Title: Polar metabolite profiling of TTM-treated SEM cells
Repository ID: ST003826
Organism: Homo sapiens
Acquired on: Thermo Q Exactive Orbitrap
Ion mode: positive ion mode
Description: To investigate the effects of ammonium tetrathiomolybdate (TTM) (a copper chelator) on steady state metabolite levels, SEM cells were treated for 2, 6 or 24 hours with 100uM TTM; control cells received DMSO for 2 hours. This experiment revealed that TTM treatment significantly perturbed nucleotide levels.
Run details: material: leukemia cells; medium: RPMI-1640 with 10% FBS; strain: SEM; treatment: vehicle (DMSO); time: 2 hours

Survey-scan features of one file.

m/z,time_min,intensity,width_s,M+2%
677.815,18.66,5.0e5,18,-
645.813,18.66,4.9e5,17,-
466.843,18.66,4.7e5,8,-
594.806,18.66,4.6e5,23,-
917.769,18.66,4.6e5,13,-
340.866,18.66,3.6e5,18,-
526.833,18.66,3.5e5,23,-
815.750,18.66,3.3e5,7,-
625.803,18.66,3.2e5,20,-
572.822,18.66,2.9e5,14,-
173.079,18.66,2.6e5,23,-
166.975,18.66,2.5e5,28,-
624.332,18.66,2.3e5,11,-
739.315,18.66,2.2e5,10,-
89.108,18.66,2.0e5,203,-
111.056,18.66,2.0e5,23,-
70.754,18.66,1.7e5,18,-
315.178,18.66,1.6e5,12,-
296.052,18.66,1.4e5,25,-
128.965,18.68,6.4e5,8,-
729.795,18.68,6.0e5,20,-
550.840,18.68,5.0e5,21,-
950.742,18.68,5.0e5,21,-
637.797,18.68,4.1e5,17,-
593.808,18.68,3.3e5,22,-
572.853,18.68,2.9e5,22,-
510.853,18.68,2.9e5,17,-
770.316,18.68,1.7e5,12,-
199.170,18.68,1.7e5,20,-
405.201,18.68,1.4e5,10,-
164.007,18.70,1.7e5,49,-
101.071,18.70,1.5e5,89,-
252.026,18.72,1.6e5,12,-
250.178,18.72,1.5e5,36,-
319.896,18.72,1.2e5,13,-
162.009,18.74,3.1e5,105,-
678.785,18.74,2.3e5,10,-
102.092,18.74,9.9e4,14,-
184.061,18.76,1.4e5,77,-
202.922,18.78,1.8e5,16,-
79.021,18.78,1.8e5,75,-
84.964,18.78,1.3e5,10,-
116.107,18.78,1.2e5,77,-
929.763,18.78,1.2e5,8,-
74.060,18.78,8.7e4,69,-
235.081,18.80,9.1e4,13,-
331.210,18.81,3.2e5,40,-
180.965,18.81,2.3e5,20,-
123.056,18.81,1.8e5,74,-
128.938,18.81,1.6e5,8,-
286.929,18.81,1.1e5,6,-
167.082,18.81,8.4e4,51,-
175.120,18.83,1.4e5,15,-
420.320,18.83,1.1e5,8,-
155.082,18.83,8.9e4,21,-
140.972,18.85,2.1e5,28,-
261.121,18.85,9.6e4,20,-
120.973,18.85,9.4e4,15,-
84.912,18.85,9.3e4,7,-
78.956,18.87,7.7e5,5,-
138.092,18.87,2.4e5,78,-
674.750,18.89,1.9e5,12,-
150.128,18.89,1.1e5,19,-
421.337,18.89,8.6e4,41,-
652.768,18.91,2.0e5,13,-
159.158,18.91,1.2e5,81,-
622.799,18.91,8.9e4,8,-
842.713,18.91,8.6e4,13,-
139.051,18.93,8.5e4,71,-
568.786,18.95,5.5e5,14,-
630.786,18.95,3.3e5,10,-
608.779,18.95,2.9e5,12,-
546.805,18.95,2.8e5,13,-
692.787,18.95,2.0e5,13,-
714.769,18.95,1.8e5,13,-
780.715,18.95,1.3e5,14,-
736.752,18.95,1.3e5,13,-
732.805,18.95,1.3e5,15,-
838.770,18.95,1.2e5,10,-
820.734,18.95,1.2e5,10,-
81.045,18.95,1.1e5,79,-
776.769,18.95,1.0e5,9,-
502.814,18.97,6.1e5,16,-
330.877,18.97,3.2e5,16,-
524.822,18.97,2.8e5,17,-
608.805,18.97,2.6e5,10,-
670.805,18.97,2.3e5,13,-
586.823,18.97,2.2e5,17,-
754.786,18.97,1.5e5,9,-
798.751,18.97,1.2e5,13,-
210.090,18.97,1.0e5,33,-
418.858,18.99,6.4e5,16,-
502.840,18.99,3.0e5,16,-
144.922,18.99,2.5e5,12,-
564.841,18.99,1.6e5,17,-
181.034,18.99,1.6e5,71,-
334.875,19.01,9.1e5,20,-
224.913,19.01,7.7e5,20,-
440.840,19.01,4.3e5,17,-
584.760,19.01,3.4e5,18,-
